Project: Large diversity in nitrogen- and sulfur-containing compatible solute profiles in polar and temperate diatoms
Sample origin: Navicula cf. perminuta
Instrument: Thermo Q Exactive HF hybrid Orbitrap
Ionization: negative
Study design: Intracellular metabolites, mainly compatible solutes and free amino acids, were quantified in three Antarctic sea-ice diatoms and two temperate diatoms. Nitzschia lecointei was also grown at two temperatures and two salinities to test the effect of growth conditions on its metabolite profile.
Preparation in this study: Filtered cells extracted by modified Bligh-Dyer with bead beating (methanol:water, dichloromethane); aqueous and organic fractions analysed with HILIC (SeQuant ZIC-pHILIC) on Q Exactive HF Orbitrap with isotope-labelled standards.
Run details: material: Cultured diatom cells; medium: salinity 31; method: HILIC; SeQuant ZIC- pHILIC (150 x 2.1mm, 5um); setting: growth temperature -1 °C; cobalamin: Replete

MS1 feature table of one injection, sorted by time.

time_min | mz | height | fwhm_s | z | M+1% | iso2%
7.56 | 209.959 | 7.4e4 | 6 | - | - | -
7.58 | 114.019 | 1.1e5 | 16 | - | - | -
7.59 | 118.050 | 2.7e5 | 39 | - | - | -
7.59 | 60.979 | 2.0e5 | 22 | - | - | -
7.59 | 312.015 | 1.3e5 | 14 | - | - | -
7.61 | 129.038 | 4.2e5 | 32 | - | - | -
7.61 | 148.043 | 3.3e5 | 39 | - | - | -
7.61 | 137.891 | 1.2e5 | 12 | - | - | -
7.62 | 61.027 | 2.1e5 | 31 | - | - | -
7.62 | 60.958 | 1.8e5 | 7 | - | - | -
7.62 | 213.074 | 1.7e5 | 13 | - | - | -
7.64 | 157.051 | 1.2e5 | 7 | - | - | -
7.65 | 256.910 | 2.4e5 | 30 | - | - | -
7.65 | 112.998 | 1.5e5 | 17 | - | - | -
7.65 | 142.050 | 1.2e5 | 16 | - | - | -
7.67 | 369.064 | 1.2e5 | 15 | - | - | -
7.67 | 509.042 | 1.1e5 | 12 | - | - | -
7.67 | 115.039 | 8.3e4 | 6 | - | - | -
7.68 | 121.028 | 1.8e5 | 44 | - | - | -
7.68 | 138.874 | 1.2e5 | 12 | - | - | -
7.68 | 154.504 | 8.9e4 | 9 | - | - | -
7.68 | 412.103 | 6.3e4 | 9 | - | - | -
7.70 | 208.934 | 1.2e5 | 12 | - | - | -
7.70 | 154.899 | 8.4e4 | 8 | - | - | -
7.71 | 165.019 | 2.3e5 | 54 | - | - | -
7.71 | 60.974 | 1.1e5 | 14 | - | - | -
7.73 | 91.029 | 5.1e5 | 13 | - | - | -
7.73 | 131.035 | 4.6e5 | 4 | - | - | -
7.73 | 130.040 | 4.2e5 | 4 | - | - | -
7.73 | 171.067 | 3.2e5 | 8 | - | - | -
7.73 | 123.055 | 2.0e5 | 17 | - | - | -
7.73 | 257.939 | 1.2e5 | 9 | - | - | -
7.76 | 60.869 | 3.9e5 | 18 | - | - | -
7.76 | 61.036 | 2.0e5 | 39 | - | - | -
7.76 | 125.035 | 1.2e5 | 9 | - | - | -
7.76 | 136.876 | 9.3e4 | 6 | - | - | -
7.79 | 71.013 | 8.5e4 | 5 | - | - | -
7.79 | 87.044 | 7.8e4 | 5 | - | - | -
7.79 | 117.018 | 7.3e4 | 10 | - | - | -
7.80 | 256.094 | 5.0e5 | 32 | - | - | -
